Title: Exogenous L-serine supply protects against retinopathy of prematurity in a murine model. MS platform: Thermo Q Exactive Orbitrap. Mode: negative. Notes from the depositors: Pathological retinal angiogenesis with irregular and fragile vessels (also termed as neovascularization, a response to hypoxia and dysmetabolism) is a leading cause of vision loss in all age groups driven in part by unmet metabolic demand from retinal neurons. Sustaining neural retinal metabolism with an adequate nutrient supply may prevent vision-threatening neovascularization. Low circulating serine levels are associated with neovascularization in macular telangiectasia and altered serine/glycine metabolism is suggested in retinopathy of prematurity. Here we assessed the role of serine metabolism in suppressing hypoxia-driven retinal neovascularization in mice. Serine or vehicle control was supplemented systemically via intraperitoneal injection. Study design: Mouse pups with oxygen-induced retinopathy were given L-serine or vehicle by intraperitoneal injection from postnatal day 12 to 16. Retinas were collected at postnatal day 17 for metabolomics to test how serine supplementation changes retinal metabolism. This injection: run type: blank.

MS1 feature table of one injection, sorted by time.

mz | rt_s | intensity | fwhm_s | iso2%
78.384 | 1000 | 1.2e4 | 11 | -
556.766 | 1000 | 1.2e4 | 5 | -
274.952 | 1000 | 1.2e4 | 14 | -
406.881 | 1000 | 1.1e4 | 12 | -
84.708 | 1000 | 1.1e4 | 15 | -
474.811 | 1000 | 9.9e3 | 12 | -
280.846 | 1000 | 9.8e3 | 13 | -
249.875 | 1000 | 9.5e3 | 18 | -
419.845 | 1000 | 9.5e3 | 11 | -
353.214 | 1000 | 9.3e3 | 14 | -
321.813 | 1000 | 9.3e3 | 11 | -
100.680 | 1000 | 8.6e3 | 18 | -
148.924 | 1000 | 8.4e3 | 8 | -
550.800 | 1000 | 8.2e3 | 15 | -
436.892 | 1000 | 8.1e3 | 15 | -
115.578 | 1000 | 7.9e3 | 15 | -
95.984 | 1000 | 7.8e3 | 19 | -
156.925 | 1000 | 7.0e3 | 15 | -
112.984 | 1000 | 6.8e3 | 18 | -
89.816 | 1000 | 6.4e3 | 7 | -
360.813 | 1000 | 5.8e3 | 10 | -
137.939 | 1001 | 3.0e4 | 20 | -
129.018 | 1001 | 1.3e4 | 42 | -
353.954 | 1001 | 8.6e3 | 30 | -
69.917 | 1001 | 8.3e3 | 18 | -
175.936 | 1001 | 7.7e3 | 8 | -
372.969 | 1001 | 7.2e3 | 25 | -
906.117 | 1001 | 6.4e3 | 30 | -
88.489 | 1001 | 6.1e3 | 25 | -
91.717 | 1001 | 5.9e3 | 14 | -
327.179 | 1002 | 2.9e4 | 23 | -
279.846 | 1002 | 2.6e4 | 20 | -
544.735 | 1002 | 1.9e4 | 18 | -
207.011 | 1002 | 1.3e4 | 39 | -
224.876 | 1002 | 1.3e4 | 22 | -
112.936 | 1002 | 1.2e4 | 23 | -
195.912 | 1002 | 1.1e4 | 15 | -
566.717 | 1002 | 1.0e4 | 16 | -
396.805 | 1002 | 9.6e3 | 26 | -
294.848 | 1002 | 9.4e3 | 16 | -
